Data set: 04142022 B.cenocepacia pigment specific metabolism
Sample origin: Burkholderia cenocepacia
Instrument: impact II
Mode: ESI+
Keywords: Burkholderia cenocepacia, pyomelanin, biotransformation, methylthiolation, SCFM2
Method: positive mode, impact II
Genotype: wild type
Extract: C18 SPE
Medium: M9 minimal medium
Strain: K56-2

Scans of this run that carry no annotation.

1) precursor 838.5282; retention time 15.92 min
212.1997:6 255.0897:4 283.1210:9 298.1451:4 326.1757:7 328.1424:11 356.1739:18 425.2305:6 443.2429:5 583.3375:7 652.3939:13 680.4285:5 765.4832:5 838.5300:100

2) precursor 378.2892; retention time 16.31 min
81.0692:12 85.1013:14 97.1010:10 112.0284:22 131.0014:26 149.0128:14 267.2678:23 323.2250:16 341.2368:20 341.3051:38 378.2898:100

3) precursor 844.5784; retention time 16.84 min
212.2012:23 213.2036:3 272.1803:3 290.1908:4 316.1809:99 317.1836:12 334.1921:39 335.1944:6 360.1810:3 385.2389:6 403.2487:7 571.3750:100 572.3777:30 573.3807:5

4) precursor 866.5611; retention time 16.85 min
212.2009:8 234.1828:4 283.1217:8 326.1759:11 356.1736:30 357.1777:4 425.2310:9 443.2421:7 611.3674:11 612.3725:4 680.4258:15 681.4279:5 793.5099:5 866.5617:100

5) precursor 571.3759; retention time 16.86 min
127.1117:27 144.1382:17 186.1067:11 204.1174:9 212.2007:51 222.1283:22 223.1388:8 254.1697:15 272.1806:20 290.1901:14 316.1811:65 334.1915:26 403.2480:11 571.3749:100

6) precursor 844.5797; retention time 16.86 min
212.2009:20 213.2045:3 272.1794:2 290.1905:3 316.1807:100 317.1843:15 334.1914:37 335.1952:6 360.1828:3 385.2387:6 403.2499:9 571.3751:100 572.3780:29 573.3816:4

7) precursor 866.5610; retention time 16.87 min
212.2011:6 234.1829:3 283.1211:9 326.1757:10 356.1737:34 357.1754:4 425.2307:11 443.2420:8 611.3680:12 612.3710:4 680.4244:17 681.4280:6 793.5089:6 866.5614:100

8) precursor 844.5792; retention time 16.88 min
212.2007:19 213.2037:2 272.1797:3 290.1908:3 316.1811:100 317.1843:15 334.1917:28 335.1954:4 360.1825:3 385.2388:6 403.2495:7 571.3752:71 572.3784:21 573.3806:3

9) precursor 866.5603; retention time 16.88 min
212.2008:7 234.1824:4 283.1205:9 326.1757:11 356.1738:35 357.1766:5 425.2321:13 443.2440:9 611.3680:12 612.3726:4 680.4269:16 681.4296:5 793.5104:4 866.5617:100

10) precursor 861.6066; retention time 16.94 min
212.2009:23 283.1210:8 316.1812:74 317.1839:9 326.1749:7 334.1917:28 356.1744:20 403.2503:6 425.2325:7 443.2429:8 571.3752:100 572.3796:28 611.3704:12 680.4255:18

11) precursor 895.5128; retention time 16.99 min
232.1676:7 234.1826:12 248.1621:7 250.1778:9 256.0607:8 265.1881:15 336.1107:18 337.1183:12 338.1252:13 355.1281:6 368.1245:8 892.5229:11 893.5212:13 895.5137:100

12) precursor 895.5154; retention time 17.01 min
232.1684:6 234.1836:13 248.1633:7 250.1775:10 256.0609:8 265.1891:14 324.1215:6 336.1109:20 337.1168:14 338.1253:13 368.1245:9 892.5268:11 893.5230:13 895.5151:100

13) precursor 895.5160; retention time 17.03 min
232.1666:6 234.1820:11 248.1606:6 250.1770:11 256.0603:9 265.1883:13 336.1109:17 337.1177:15 338.1249:14 368.1232:7 369.1303:6 892.5219:14 893.5219:16 895.5145:100

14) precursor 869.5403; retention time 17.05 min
212.2010:29 336.1858:12 356.1747:19 372.2078:10 406.2647:17 436.2617:13 454.2723:12 466.2597:19 484.2708:25 596.3336:100 597.3355:39 598.3356:10 866.5605:56 867.5630:42

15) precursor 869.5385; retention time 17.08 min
212.2005:26 336.1862:14 356.1746:14 372.2083:18 406.2658:21 424.2750:14 436.2616:12 466.2608:15 484.2714:26 596.3337:100 597.3359:44 866.5626:37 867.5668:27 869.5393:12

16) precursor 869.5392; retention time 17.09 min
212.2009:24 336.1861:13 356.1739:10 372.2075:14 406.2642:17 424.2758:10 436.2613:9 466.2613:14 484.2714:23 596.3348:100 597.3364:43 866.5615:29 867.5668:19 869.5404:10

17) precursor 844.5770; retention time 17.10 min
212.2011:18 290.1903:5 316.1817:80 317.1865:9 334.1930:46 335.1955:8 403.2497:10 571.3757:100 572.3795:32

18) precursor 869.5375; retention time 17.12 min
212.2013:25 336.1857:12 372.2084:19 406.2648:15 424.2769:13 436.2630:9 466.2603:17 484.2713:24 596.3345:100 597.3369:43 598.3370:10 866.5615:28 867.5681:21 869.5393:11

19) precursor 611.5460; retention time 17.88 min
73.0521:5 86.0603:8 100.0759:4 114.0915:6 156.1385:3 157.1461:40 158.1493:4 189.1359:5 201.1590:4 214.1796:4 227.2116:17 244.2144:100 245.2178:13 274.2132:7

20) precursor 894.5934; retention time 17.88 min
283.1205:6 326.1758:7 356.1737:22 357.1763:4 384.2047:9 425.2315:7 443.2417:7 611.3710:5 639.3995:8 680.4262:6 708.4568:10 709.4595:4 821.5439:5 894.5920:100

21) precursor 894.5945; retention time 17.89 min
212.2009:4 283.1195:6 326.1747:6 356.1738:24 384.2054:10 425.2318:7 443.2430:6 611.3677:5 639.3989:9 680.4248:6 708.4574:10 709.4612:4 821.5389:5 894.5918:100

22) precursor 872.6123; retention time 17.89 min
212.2005:18 240.2324:12 316.1807:100 317.1839:14 334.1915:38 344.2122:41 345.2153:7 362.2231:20 385.2390:6 403.2505:8 571.3749:52 572.3782:17 599.4055:96 600.4083:30

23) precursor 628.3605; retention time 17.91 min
242.0725:12 260.0821:11 285.1382:12 296.1181:15 297.1246:17 324.1486:11 325.1578:13 383.2327:10 401.2460:19 568.3646:71 569.3664:21 598.3609:87 599.3647:28 628.3594:100

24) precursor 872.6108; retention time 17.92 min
212.2006:17 240.2322:11 316.1810:100 317.1845:13 334.1916:40 344.2123:40 345.2146:7 362.2229:21 385.2385:6 403.2501:10 571.3744:53 572.3777:15 599.4058:94 600.4084:31

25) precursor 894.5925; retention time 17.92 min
212.2015:4 283.1205:5 326.1752:7 356.1737:24 384.2057:10 425.2312:7 443.2418:6 453.2606:3 611.3696:5 639.3985:8 680.4254:5 708.4555:9 821.5377:5 894.5914:100

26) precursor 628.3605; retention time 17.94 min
260.0823:14 285.1375:13 296.1190:14 297.1255:19 324.1495:14 325.1564:17 327.1727:14 387.2304:14 401.2456:19 568.3642:83 569.3682:23 598.3627:91 599.3660:29 628.3587:100

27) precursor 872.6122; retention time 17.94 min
212.2012:16 240.2323:11 316.1808:100 317.1836:13 334.1917:37 335.1945:6 344.2122:35 345.2156:7 362.2235:19 403.2503:7 571.3751:50 572.3787:17 599.4056:92 600.4089:29

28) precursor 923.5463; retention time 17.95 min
234.1820:6 248.1611:5 250.1772:7 256.0601:6 265.1887:7 336.1122:12 337.1186:11 338.1258:8 364.1421:5 365.1487:5 366.1556:4 368.1223:6 921.5510:7 923.5456:100

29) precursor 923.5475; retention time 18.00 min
234.1842:6 250.1777:8 256.0594:6 265.1884:7 278.2079:5 336.1111:11 337.1180:12 338.1246:11 364.1438:6 365.1509:6 368.1247:5 369.1307:5 921.5527:7 923.5446:100

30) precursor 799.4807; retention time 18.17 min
267.1940:9 297.0580:5 315.0690:18 469.2421:6 507.4019:26 508.4034:7 653.4622:9 709.4497:28 710.4501:9 799.4810:100

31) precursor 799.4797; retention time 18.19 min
267.1934:8 297.0593:5 315.0681:23 469.2413:9 507.4015:30 508.4044:10 653.4587:11 654.4620:4 709.4471:34 710.4511:11 799.4794:100

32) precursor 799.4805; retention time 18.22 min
267.1925:10 297.0605:4 315.0685:23 469.2409:7 507.4002:31 508.4048:10 653.4612:11 709.4477:33 710.4509:11 799.4788:100

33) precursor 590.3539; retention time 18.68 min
73.0523:4 86.0602:11 100.0756:5 114.0918:5 127.1116:4 157.1461:36 189.1363:5 212.1999:5 227.2120:17 244.2146:100 245.2180:14 274.2148:8 453.7483:4 504.2229:7

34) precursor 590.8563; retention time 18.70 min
73.0515:4 86.0600:11 100.0758:5 114.0911:5 127.1120:4 157.1461:36 158.1489:6 201.1594:4 227.2113:15 244.2144:100 245.2183:12 274.2138:7 453.7515:3 504.2245:7

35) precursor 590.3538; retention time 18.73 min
73.0517:4 86.0598:7 100.0762:4 114.0910:5 157.1458:35 158.1495:5 189.1355:4 227.2114:18 244.2141:100 245.2172:15 274.2121:8 453.7505:4 504.2240:8 505.2256:5

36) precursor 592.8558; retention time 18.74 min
86.0599:11 100.0758:4 114.0910:5 127.1120:4 157.1459:36 158.1500:6 189.1356:4 227.2118:14 244.2143:100 245.2177:20 274.2121:7 504.2231:5 505.2265:5 506.2269:4

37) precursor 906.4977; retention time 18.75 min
435.1679:10 504.2241:46 505.2287:23 506.2287:14 534.2222:49 535.2249:25 536.2253:15 573.2938:7 574.3008:11 690.3610:11 876.4973:41 877.4966:29 878.4994:19 906.4940:100

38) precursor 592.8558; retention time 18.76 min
73.0519:4 86.0600:8 100.0757:4 114.0916:5 157.1459:35 158.1501:7 189.1351:3 227.2115:17 244.2143:100 245.2179:20 274.2131:7 504.2247:5 505.2292:4 506.2262:3

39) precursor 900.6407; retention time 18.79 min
212.2005:8 240.2319:16 316.1815:44 317.1841:8 334.1916:20 344.2126:72 345.2160:11 362.2238:44 363.2279:7 431.2811:9 599.4069:100 600.4105:29 627.4388:46 628.4410:17

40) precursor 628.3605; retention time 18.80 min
240.2327:14 260.0836:14 284.1316:10 285.1363:14 296.1174:12 297.1261:17 324.1500:10 325.1569:17 401.2465:20 568.3651:77 569.3683:26 598.3627:90 599.3659:25 628.3607:100

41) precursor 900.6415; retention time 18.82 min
212.2013:6 240.2321:19 316.1813:46 317.1843:7 334.1922:20 344.2127:69 345.2177:12 362.2237:40 363.2271:8 431.2818:5 599.4066:100 600.4098:31 627.4380:53 628.4420:19

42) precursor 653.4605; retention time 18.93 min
169.0475:6 187.0569:5 267.1928:23 413.2512:12 653.4584:100

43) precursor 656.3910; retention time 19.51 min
119.0854:18 240.2321:13 288.1141:17 295.1585:15 313.1714:14 324.1511:23 325.1573:28 327.1724:18 357.1466:15 596.3941:52 597.3986:15 626.3936:74 627.3959:22 656.3918:100

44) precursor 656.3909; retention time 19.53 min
288.1132:12 295.1591:13 312.1642:11 313.1684:15 324.1500:20 325.1564:23 327.1729:14 357.1477:16 429.2776:14 596.3954:49 597.3977:17 626.3936:67 627.3962:26 656.3907:100

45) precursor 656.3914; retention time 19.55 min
240.2316:17 288.1139:20 295.1582:14 313.1689:18 324.1504:23 325.1563:31 327.1724:19 357.1474:17 429.2769:17 596.3935:54 597.3972:16 626.3923:70 627.3961:23 656.3901:100

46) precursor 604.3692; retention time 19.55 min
73.0520:5 86.0600:10 100.0754:6 114.0910:5 157.1460:32 158.1505:6 185.1774:10 227.2119:16 244.2140:100 245.2172:14 272.2456:29 273.2486:5 274.2117:7 504.2243:8

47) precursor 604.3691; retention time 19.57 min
73.0525:5 86.0602:8 100.0752:4 114.0917:5 157.1464:35 158.1506:5 185.1771:10 227.2113:17 244.2145:100 245.2172:15 255.2435:5 272.2458:32 274.2134:10 504.2260:7

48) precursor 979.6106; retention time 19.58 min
260.1982:5 262.2136:10 276.1930:8 278.2089:13 284.0928:7 293.2200:10 322.2078:6 364.1414:13 365.1497:14 366.1566:12 396.1561:9 679.3818:7 977.6119:5 979.6080:100

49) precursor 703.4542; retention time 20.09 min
119.0853:1 703.4532:100

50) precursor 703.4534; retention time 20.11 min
119.0859:2 703.4534:100

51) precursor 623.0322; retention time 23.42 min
125.9913:11 269.9382:16 289.9435:14 331.9539:27 351.9609:16 393.9696:46 413.9755:31 415.9714:17 455.9877:21 475.9946:33 477.9891:47 540.0068:85 558.0180:31 623.0314:100

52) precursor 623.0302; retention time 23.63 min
125.9911:13 289.9425:18 331.9541:26 351.9599:20 373.9640:14 393.9718:41 413.9760:20 415.9724:16 455.9887:21 475.9935:25 477.9899:34 540.0073:82 558.0158:21 623.0326:100

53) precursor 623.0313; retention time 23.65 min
125.9913:24 287.9467:12 289.9437:17 331.9546:30 351.9603:26 393.9694:42 413.9758:26 415.9717:22 455.9874:34 475.9932:34 477.9897:57 540.0075:84 558.0182:30 623.0316:100

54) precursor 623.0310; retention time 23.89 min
125.9912:11 289.9439:12 290.9269:11 331.9547:20 351.9616:18 393.9703:41 413.9781:23 415.9757:18 455.9893:27 475.9936:32 477.9896:36 540.0073:81 558.0168:28 623.0319:100

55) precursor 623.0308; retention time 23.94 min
269.9376:14 289.9443:15 291.9383:14 331.9544:27 351.9597:16 393.9709:46 413.9779:20 415.9704:20 455.9868:19 475.9937:29 477.9869:40 540.0046:81 558.0155:29 623.0320:100

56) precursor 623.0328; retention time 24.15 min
331.9539:31 393.9694:48 413.9791:32 477.9911:44 540.0093:80 623.0329:100

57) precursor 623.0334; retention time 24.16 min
331.9554:46 393.9698:50 413.9769:41 475.9915:33 477.9899:49 540.0074:87 623.0312:100
